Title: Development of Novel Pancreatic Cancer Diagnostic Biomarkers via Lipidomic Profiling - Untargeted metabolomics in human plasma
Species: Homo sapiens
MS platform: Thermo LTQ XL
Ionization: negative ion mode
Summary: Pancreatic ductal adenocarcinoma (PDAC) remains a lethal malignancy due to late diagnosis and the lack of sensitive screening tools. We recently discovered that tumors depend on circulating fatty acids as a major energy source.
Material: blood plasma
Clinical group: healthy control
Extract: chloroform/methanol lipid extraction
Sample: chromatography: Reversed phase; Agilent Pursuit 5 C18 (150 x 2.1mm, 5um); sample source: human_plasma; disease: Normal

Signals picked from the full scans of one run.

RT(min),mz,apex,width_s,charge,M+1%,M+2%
1.25,180.972,5.3e5,8,-,-,-
1.25,238.931,4.6e5,8,-,-,-
1.25,248.959,4.3e5,5,-,-,-
1.26,157.011,4.1e5,10,-,-,-
1.31,146.983,3.3e5,9,-,-,-
1.31,103.040,2.6e5,6,-,-,-
1.32,269.087,4.0e5,14,-,-,-
1.35,167.021,1.5e5,4,-,-,-
1.36,268.800,1.8e5,20,-,-,-
1.36,208.845,1.4e5,14,-,-,-
1.36,108.902,1.3e5,4,-,-,-
1.37,150.886,2.8e5,22,-,-,-
1.37,152.883,2.7e5,20,-,-,-
1.37,210.841,1.8e5,19,-,-,-
1.37,270.797,1.2e5,8,-,-,-
1.37,266.803,1.1e5,9,-,-,-
1.37,284.774,1.1e5,3,-,-,-
1.38,160.842,1.1e6,35,-,-,-
1.40,129.055,2.2e5,6,-,-,-
1.41,197.807,5.0e5,31,-,-,-
1.41,195.810,3.9e5,31,-,-,-
1.41,199.804,2.4e5,30,-,-,-
1.67,162.839,1.1e6,34,-,-,-
1.67,164.836,3.5e5,35,-,-,-
1.79,374.243,3.2e5,9,-,-,-
1.80,420.249,2.4e6,9,1,24,-
1.80,410.220,2.0e6,13,1,22,30
1.91,150.886,1.4e5,19,-,-,-
1.91,152.883,1.3e5,25,-,-,-
1.91,257.818,1.2e5,15,-,-,-
1.91,219.844,1.1e5,16,-,-,-
1.91,343.993,9.0e4,37,-,-,-
1.94,221.841,8.0e4,10,-,-,-
1.99,255.821,1.1e5,16,-,-,-
2.11,293.174,5.5e5,8,1,16,-
2.11,191.107,2.7e5,8,-,-,-
2.11,329.151,1.4e5,8,-,-,-
2.11,351.133,7.9e4,5,-,-,-
2.23,164.927,1.2e5,43,-,-,-
2.24,91.004,3.0e5,7,-,-,-
2.24,230.899,5.7e4,8,-,-,-
2.25,390.238,1.7e5,8,-,-,-
2.26,426.215,1.1e5,7,-,-,-
2.49,212.978,5.3e5,44,-,-,-
2.49,91.004,4.8e5,3,-,-,-
2.49,168.989,2.2e5,121,-,-,-
2.49,174.955,2.0e5,67,-,-,-
2.49,238.931,2.0e5,56,-,-,-
2.49,104.954,2.0e5,81,-,-,-
2.49,170.944,1.9e5,20,-,-,-
2.49,162.982,1.3e5,17,-,-,-
2.49,242.942,1.1e5,55,-,-,-
2.49,89.024,1.1e5,13,-,-,-
2.49,160.915,9.1e4,20,-,-,-
2.49,267.123,8.9e4,5,-,-,-
2.49,154.974,8.6e4,51,-,-,-
2.49,232.914,6.9e4,35,-,-,-
2.49,296.889,6.9e4,6,-,-,-
2.49,230.899,6.8e4,18,-,-,-
2.50,228.902,9.7e4,48,-,-,-
2.55,448.305,8.1e4,6,-,-,-
2.63,481.278,4.5e4,3,-,-,-
2.68,265.147,1.1e5,9,-,-,-
2.75,296.889,4.0e4,6,-,-,-
2.76,233.154,5.7e4,5,-,-,-
2.84,296.889,4.1e4,4,-,-,-
2.97,321.172,5.1e4,3,-,-,-
3.02,311.167,1.3e5,12,-,-,-
3.02,306.918,8.4e4,46,-,-,-
3.02,475.325,1.8e5,5,-,-,-
3.08,112.985,1.4e6,90,-,-,-
3.08,91.004,3.4e5,2,-,-,-
3.16,459.282,3.1e5,9,1,27,-
3.16,449.253,1.6e5,9,-,-,-
3.17,391.295,4.2e6,7,1,26,3
3.17,427.271,6.2e5,7,1,25,30
3.24,248.959,3.2e5,38,-,-,-
3.24,180.972,3.2e5,38,-,-,-
3.24,325.183,1.8e5,10,-,-,-
3.24,316.946,1.4e5,37,-,-,-
3.24,170.944,1.1e5,19,-,-,-
3.24,306.918,8.3e4,22,-,-,-
3.24,242.943,6.5e4,22,-,-,-
3.25,293.178,1.3e5,6,-,-,-
3.29,250.144,6.3e5,6,1,14,-
3.36,154.974,4.8e4,31,-,-,-
3.37,240.927,3.4e4,5,-,-,-
3.40,323.170,2.2e5,6,-,-,-
3.40,313.141,1.3e5,6,-,-,-
3.40,277.165,5.7e4,3,-,-,-
3.40,315.139,4.4e4,3,-,-,-
3.47,339.198,1.1e5,10,-,-,-
3.47,384.933,4.2e4,18,-,-,-
3.58,485.280,4.9e4,16,-,-,-
3.59,512.297,1.6e5,6,-,-,-
3.59,654.300,3.9e4,3,-,-,-
3.60,586.312,3.1e5,5,1,28,-
3.63,498.261,5.3e4,3,-,-,-
3.63,162.982,4.7e4,29,-,-,-
3.63,157.011,4.6e4,38,-,-,-
3.72,473.281,3.1e5,5,1,29,-
3.74,538.313,2.4e5,6,1,27,-
3.74,378.240,5.7e4,5,-,-,-
3.74,239.164,3.8e4,3,-,-,-
3.76,299.258,7.4e4,5,-,-,-
3.77,475.300,7.9e4,5,-,-,-
3.77,465.271,6.3e4,4,-,-,-
3.82,249.148,1.1e5,5,-,-,-
3.84,612.328,2.2e5,5,1,37,-
3.84,349.240,6.7e4,5,-,-,-
3.85,524.276,2.0e5,5,1,29,-
3.85,91.004,5.8e4,18,-,-,-
3.86,588.327,2.3e5,5,1,34,-
3.86,526.312,7.4e4,4,-,-,-
3.87,500.276,8.1e4,5,-,-,-
3.90,564.328,7.8e5,5,1,30,6
3.90,632.315,6.1e4,5,-,-,-
3.91,476.276,9.5e4,5,-,-,-
3.91,554.299,5.6e4,5,-,-,-
3.94,489.315,1.3e5,5,-,-,-
3.94,479.287,4.3e4,3,-,-,-
3.96,346.176,4.4e4,3,-,-,-
3.98,552.328,2.7e4,3,-,-,-
3.99,379.232,1.1e5,4,-,-,-
3.99,614.343,2.9e4,3,-,-,-
4.03,238.931,3.2e4,7,-,-,-
4.05,590.344,5.7e4,4,-,-,-
4.07,271.227,6.6e4,5,-,-,-
4.07,172.966,2.8e4,6,-,-,-
4.10,540.328,4.0e6,6,1,27,5
4.10,530.299,1.4e5,7,1,26,35
4.10,480.308,5.7e4,6,-,-,-
4.10,154.974,5.5e4,6,-,-,-
4.11,452.276,1.1e5,5,-,-,-
4.11,250.144,2.3e4,4,-,-,-
4.13,218.971,4.0e4,9,-,-,-
4.14,608.315,8.8e4,14,-,-,-
4.15,339.231,6.7e5,4,1,26,-
4.19,297.242,6.8e4,4,-,-,-
4.20,566.343,7.0e5,5,1,30,5
4.21,634.331,6.0e4,6,-,-,-
4.21,556.315,5.0e4,4,-,-,-
4.21,478.292,4.0e4,3,-,-,-
4.22,301.216,2.4e5,4,1,20,-
4.22,451.324,3.0e4,4,-,-,-
4.26,271.227,3.5e5,5,1,17,-
4.26,339.214,6.8e4,4,-,-,-
4.29,524.333,6.1e4,4,-,-,-
4.30,465.339,9.8e4,8,-,-,-
4.30,436.281,6.3e4,4,-,-,-
4.31,157.011,4.0e4,13,-,-,-
4.31,495.312,3.3e4,3,-,-,-
4.34,554.344,6.1e4,9,-,-,-
4.35,238.931,5.4e4,11,-,-,-
4.35,306.918,3.5e4,7,-,-,-
4.36,174.956,3.0e4,8,-,-,-
4.36,129.975,2.2e4,4,-,-,-
4.37,384.934,5.4e4,8,-,-,-
4.40,526.349,5.2e4,3,-,-,-
4.41,479.354,1.4e5,7,-,-,-
4.42,363.208,1.1e5,3,-,-,-
4.43,327.232,1.4e6,4,1,24,-
4.43,395.218,2.2e5,5,-,-,-
4.43,283.242,8.3e4,3,-,-,-
4.44,509.328,8.6e4,4,-,-,-
4.44,745.607,8.4e4,8,-,-,-
4.44,102.957,8.0e4,18,-,-,-
4.44,735.578,7.1e4,8,-,-,-
4.44,463.206,5.7e4,4,-,-,-
4.45,669.575,8.4e4,10,-,-,-
4.50,303.232,1.5e5,4,-,-,-
4.50,659.547,8.0e4,7,-,-,-
4.51,112.985,1.0e6,21,-,-,-
4.51,349.261,9.1e5,3,1,18,32
4.51,248.959,3.3e5,18,-,-,-
4.51,180.972,2.6e5,18,-,-,-
4.51,316.946,1.7e5,6,-,-,-
4.52,465.302,7.8e5,5,1,28,-
4.52,359.290,4.2e5,4,1,20,-
4.52,493.370,1.3e5,4,-,-,-
4.53,396.216,7.6e4,2,-,-,-
4.54,299.258,1.3e5,3,-,-,-
4.54,445.330,1.1e5,4,-,-,-
4.55,389.207,1.1e5,4,-,-,-
4.56,279.232,3.4e5,4,-,-,-
4.56,363.208,1.8e5,2,-,-,-
4.57,568.359,8.4e5,6,1,29,-
4.57,480.307,2.0e5,4,-,-,-
4.57,329.247,1.9e5,3,-,-,-
4.58,558.331,5.9e4,4,-,-,-
4.61,636.346,7.7e4,7,-,-,-
4.64,479.318,7.1e4,8,1,36,-
4.65,594.375,2.6e4,3,-,-,-
4.66,157.011,3.7e4,7,-,-,-
4.69,507.385,3.4e4,8,-,-,-
4.69,313.237,3.1e4,3,-,-,-
4.70,162.982,2.7e4,7,-,-,-
4.72,102.957,7.0e4,7,-,-,-
4.72,238.931,4.2e4,6,-,-,-
4.72,306.918,2.9e4,4,-,-,-
